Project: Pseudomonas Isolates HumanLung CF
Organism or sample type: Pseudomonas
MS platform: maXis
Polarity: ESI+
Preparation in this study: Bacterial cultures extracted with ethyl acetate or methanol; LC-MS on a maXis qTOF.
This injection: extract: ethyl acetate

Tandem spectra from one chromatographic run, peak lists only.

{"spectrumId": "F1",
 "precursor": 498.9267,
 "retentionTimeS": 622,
 "peaks": [[79.0365, 110], [122.1086, 114], [139.0325, 129], [184.8938, 112], [226.9501, 999], [240.2322, 116], [294.9463, 161], [362.9222, 165], [364.9508, 101], [455.3019, 99], [463.2823, 116], [495.2944, 155], [497.2319, 217], [497.3472, 97]]}

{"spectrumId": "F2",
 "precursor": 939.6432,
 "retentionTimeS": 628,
 "peaks": [[226.9502, 999], [265.9570, 373], [459.8979, 415], [469.0180, 432], [472.9126, 432], [474.9354, 381], [617.5140, 440], [662.4594, 373], [732.4846, 500], [734.4570, 694], [760.5031, 508], [802.4484, 576], [868.6145, 483], [937.7469, 381]]}

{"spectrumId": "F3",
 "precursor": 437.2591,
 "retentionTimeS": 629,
 "peaks": [[142.9493, 505], [144.0170, 528], [201.0589, 528], [226.9481, 459], [239.1541, 746], [255.7616, 528], [281.1556, 459], [291.0799, 448], [293.1371, 436], [300.9587, 436], [368.1314, 677], [371.1571, 999], [381.3104, 563], [435.2524, 804]]}

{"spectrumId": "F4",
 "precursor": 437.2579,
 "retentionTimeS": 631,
 "peaks": [[165.1296, 999], [167.1144, 897], [185.8854, 677], [215.0970, 762], [231.2395, 779], [247.8094, 711], [320.1744, 694], [347.1869, 745], [353.1326, 796], [355.1319, 728], [398.7478, 982], [402.7506, 762], [410.3768, 847], [435.2936, 745]]}

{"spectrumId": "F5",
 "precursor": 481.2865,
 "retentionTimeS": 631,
 "peaks": [[133.0940, 427], [144.0720, 456], [201.8922, 417], [242.9817, 427], [249.0387, 591], [287.1457, 446], [311.1044, 407], [377.2306, 456], [441.2971, 999], [444.7968, 456], [474.3078, 446], [479.2558, 659], [479.2907, 533], [479.7744, 495]]}

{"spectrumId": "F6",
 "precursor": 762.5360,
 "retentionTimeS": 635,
 "peaks": [[113.9415, 121], [113.9797, 108], [135.0013, 214], [184.0732, 389], [301.2125, 106], [327.2255, 191], [413.2094, 114], [478.2343, 309], [480.2364, 127], [628.1658, 108], [719.4622, 176], [759.5875, 154], [760.4843, 999], [760.5823, 197]]}

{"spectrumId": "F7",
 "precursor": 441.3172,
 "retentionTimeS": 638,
 "peaks": [[210.1218, 702], [246.9645, 515], [275.1136, 475], [325.0273, 504], [352.2135, 445], [368.2195, 445], [398.2871, 515], [398.9703, 485], [437.7171, 495], [438.2437, 564], [439.2389, 999], [439.2771, 762], [439.3317, 821], [439.5380, 475]]}

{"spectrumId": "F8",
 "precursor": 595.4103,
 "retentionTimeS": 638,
 "peaks": [[151.0344, 510], [161.0440, 541], [184.9778, 604], [216.1137, 500], [220.2663, 520], [265.9586, 697], [276.1079, 572], [525.2872, 999], [525.9077, 552], [526.3094, 593], [527.4373, 572], [591.7007, 572], [593.3355, 656], [593.5253, 520]]}

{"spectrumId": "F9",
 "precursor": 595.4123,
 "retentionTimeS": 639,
 "peaks": [[165.1038, 491], [171.0566, 482], [173.1136, 465], [307.1059, 439], [338.3462, 534], [362.9220, 543], [391.8919, 491], [441.3204, 422], [459.2415, 465], [480.2621, 491], [506.2690, 422], [508.3304, 465], [525.2893, 999], [592.3829, 482]]}

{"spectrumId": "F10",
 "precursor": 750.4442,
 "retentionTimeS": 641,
 "peaks": [[164.0098, 17], [226.9481, 20], [315.0669, 16], [653.3147, 16], [683.4290, 20], [693.3481, 69], [694.3430, 20], [695.3491, 38], [696.3545, 24], [709.3778, 999], [710.3798, 380], [711.3790, 488], [712.3826, 193], [713.3844, 24]]}

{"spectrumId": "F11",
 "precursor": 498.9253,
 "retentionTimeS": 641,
 "peaks": [[90.9784, 90], [117.0352, 87], [147.0869, 78], [158.9632, 693], [210.7910, 78], [214.1173, 90], [218.0128, 89], [226.9502, 999], [294.9434, 118], [295.9436, 87], [359.1281, 87], [362.9259, 330], [458.3122, 83], [485.3461, 89]]}

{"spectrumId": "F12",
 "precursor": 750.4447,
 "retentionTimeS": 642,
 "peaks": [[135.0066, 17], [226.9504, 28], [653.3089, 27], [654.3170, 20], [683.4312, 17], [693.3494, 67], [694.3574, 54], [695.3386, 46], [709.3800, 999], [710.3828, 527], [711.3784, 587], [712.3825, 207], [713.3813, 43], [748.4807, 22]]}

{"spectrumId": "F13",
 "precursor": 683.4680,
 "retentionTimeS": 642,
 "peaks": [[150.1236, 838], [162.9406, 693], [215.0969, 789], [223.0624, 789], [226.9571, 838], [243.1273, 709], [265.1760, 693], [314.9940, 741], [338.1707, 838], [663.4568, 773], [679.4306, 838], [680.4008, 821], [680.4479, 757], [681.4982, 999]]}

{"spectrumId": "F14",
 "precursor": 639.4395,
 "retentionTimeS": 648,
 "peaks": [[188.0645, 610], [226.9501, 999], [371.2301, 610], [376.2109, 610], [415.2234, 701], [464.9171, 713], [539.3610, 713], [554.3703, 636], [565.3200, 610], [569.3160, 947], [570.3190, 843], [579.3326, 623], [591.7343, 675], [636.4305, 752]]}

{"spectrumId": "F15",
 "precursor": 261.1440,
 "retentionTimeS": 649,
 "peaks": [[46.0068, 294], [54.9578, 394], [94.8583, 335], [111.8592, 288], [123.9248, 329], [146.0600, 312], [160.1338, 488], [171.0025, 294], [175.0642, 717], [195.8459, 306], [210.1391, 294], [259.0764, 806], [259.1167, 999], [259.1873, 464]]}

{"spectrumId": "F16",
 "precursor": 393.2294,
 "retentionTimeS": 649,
 "peaks": [[131.0613, 285], [158.9644, 714], [163.8562, 292], [257.0840, 299], [263.2002, 333], [279.7930, 388], [314.1826, 313], [326.2623, 272], [327.0930, 319], [333.7765, 292], [352.9568, 265], [355.1319, 285], [391.1349, 306], [391.1899, 999]]}

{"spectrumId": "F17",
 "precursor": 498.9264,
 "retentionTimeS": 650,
 "peaks": [[123.1154, 108], [137.9999, 121], [153.0239, 103], [158.9644, 394], [163.0550, 110], [226.9527, 999], [227.9544, 238], [228.9557, 187], [249.1486, 112], [362.3672, 97], [362.9249, 275], [454.9966, 97], [497.3436, 110], [497.3780, 161]]}

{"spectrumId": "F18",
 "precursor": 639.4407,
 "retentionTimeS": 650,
 "peaks": [[190.1083, 470], [265.1631, 500], [265.9673, 548], [270.9778, 676], [296.9992, 490], [415.1830, 460], [488.2046, 480], [532.2826, 558], [569.3083, 999], [570.3375, 451], [571.3773, 548], [579.8406, 500], [603.3484, 460], [636.3550, 833]]}

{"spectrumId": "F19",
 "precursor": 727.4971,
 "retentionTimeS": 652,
 "peaks": [[104.9657, 369], [120.9693, 702], [164.0095, 999], [226.9500, 746], [274.2956, 398], [457.2994, 405], [469.9238, 449], [591.5210, 521], [592.8263, 413], [645.5173, 427], [672.6434, 405], [685.4385, 934], [686.4349, 615], [725.4055, 528]]}

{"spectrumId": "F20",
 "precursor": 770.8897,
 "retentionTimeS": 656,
 "peaks": [[125.1327, 140], [158.9618, 301], [176.9967, 140], [195.0031, 408], [223.9612, 142], [226.9518, 999], [355.2286, 140], [362.9261, 282], [364.9401, 145], [430.9142, 503], [441.2462, 142], [498.9020, 572], [566.8931, 266], [767.5292, 153]]}

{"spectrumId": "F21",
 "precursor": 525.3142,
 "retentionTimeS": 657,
 "peaks": [[137.0041, 398], [149.0192, 546], [241.2020, 375], [254.2878, 390], [256.9631, 351], [265.9546, 351], [283.2698, 390], [285.0831, 390], [493.7954, 359], [500.4494, 382], [521.2192, 421], [522.3239, 359], [522.6012, 999], [523.6038, 656]]}

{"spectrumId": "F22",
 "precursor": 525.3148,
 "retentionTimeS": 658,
 "peaks": [[218.9191, 302], [279.0981, 302], [303.1480, 394], [323.1757, 289], [455.2474, 362], [455.3060, 302], [455.3790, 276], [456.3178, 631], [485.3560, 348], [522.3350, 447], [522.5980, 999], [523.2690, 394], [523.3260, 348], [523.5935, 342]]}

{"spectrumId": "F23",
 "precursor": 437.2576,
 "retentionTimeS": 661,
 "peaks": [[150.0238, 468], [158.9652, 658], [184.8886, 506], [227.2002, 620], [298.9742, 569], [304.8303, 594], [315.1533, 481], [320.8727, 822], [365.3694, 506], [371.1613, 468], [406.7173, 481], [434.2034, 695], [435.2170, 481], [435.3368, 999]]}

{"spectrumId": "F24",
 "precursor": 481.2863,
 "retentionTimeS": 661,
 "peaks": [[71.0490, 119], [125.1326, 108], [129.9861, 97], [135.0083, 115], [261.1289, 115], [265.9673, 128], [375.1815, 135], [413.2678, 115], [441.2950, 999], [442.2979, 324], [461.3080, 119], [478.3985, 128], [478.7728, 139], [479.2997, 124]]}

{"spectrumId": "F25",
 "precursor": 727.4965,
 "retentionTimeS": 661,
 "peaks": [[125.1304, 185], [150.1432, 249], [226.9545, 189], [298.7403, 207], [298.9570, 204], [589.5190, 200], [591.5334, 275], [683.4564, 204], [684.2473, 211], [685.4392, 999], [686.4401, 392], [687.4345, 264], [724.5174, 245], [725.8224, 309]]}

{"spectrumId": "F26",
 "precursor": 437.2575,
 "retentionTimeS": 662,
 "peaks": [[149.0200, 727], [150.0286, 835], [165.0145, 999], [258.0801, 890], [300.9829, 745], [371.1802, 727], [420.4249, 727], [430.0953, 690], [434.1319, 727], [434.1733, 672], [434.2645, 817], [434.7581, 817], [435.2316, 854], [435.3557, 690]]}

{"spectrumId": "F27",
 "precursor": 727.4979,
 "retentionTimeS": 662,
 "peaks": [[158.9726, 198], [164.0070, 650], [215.1232, 170], [252.8743, 170], [458.3084, 176], [569.1345, 208], [591.5400, 187], [685.4322, 865], [686.4395, 999], [687.4520, 293], [723.4799, 180], [724.2755, 240], [724.4951, 198], [725.8345, 258]]}

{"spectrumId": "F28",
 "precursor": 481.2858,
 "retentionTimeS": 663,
 "peaks": [[122.0954, 203], [217.1033, 168], [222.2787, 171], [226.9482, 286], [439.7088, 182], [441.2968, 999], [442.3006, 444], [442.3787, 168], [461.8463, 182], [478.2924, 175], [478.7855, 178], [479.2370, 206], [479.3283, 238], [479.7786, 171]]}

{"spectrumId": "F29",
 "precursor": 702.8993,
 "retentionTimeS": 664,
 "peaks": [[158.9633, 539], [226.9509, 634], [271.0753, 140], [290.1546, 145], [362.9255, 140], [430.9132, 999], [431.9188, 269], [498.8997, 269], [563.5043, 531], [564.5228, 237], [566.8846, 335], [566.9308, 147], [700.4894, 303], [701.3942, 248]]}

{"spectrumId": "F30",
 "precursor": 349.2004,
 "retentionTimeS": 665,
 "peaks": [[160.1315, 459], [183.1748, 509], [184.8887, 479], [185.9833, 561], [200.1688, 428], [207.0331, 418], [279.0916, 418], [282.1445, 448], [288.1617, 418], [317.9288, 469], [334.3515, 418], [347.1233, 958], [347.1764, 999], [347.2096, 500]]}
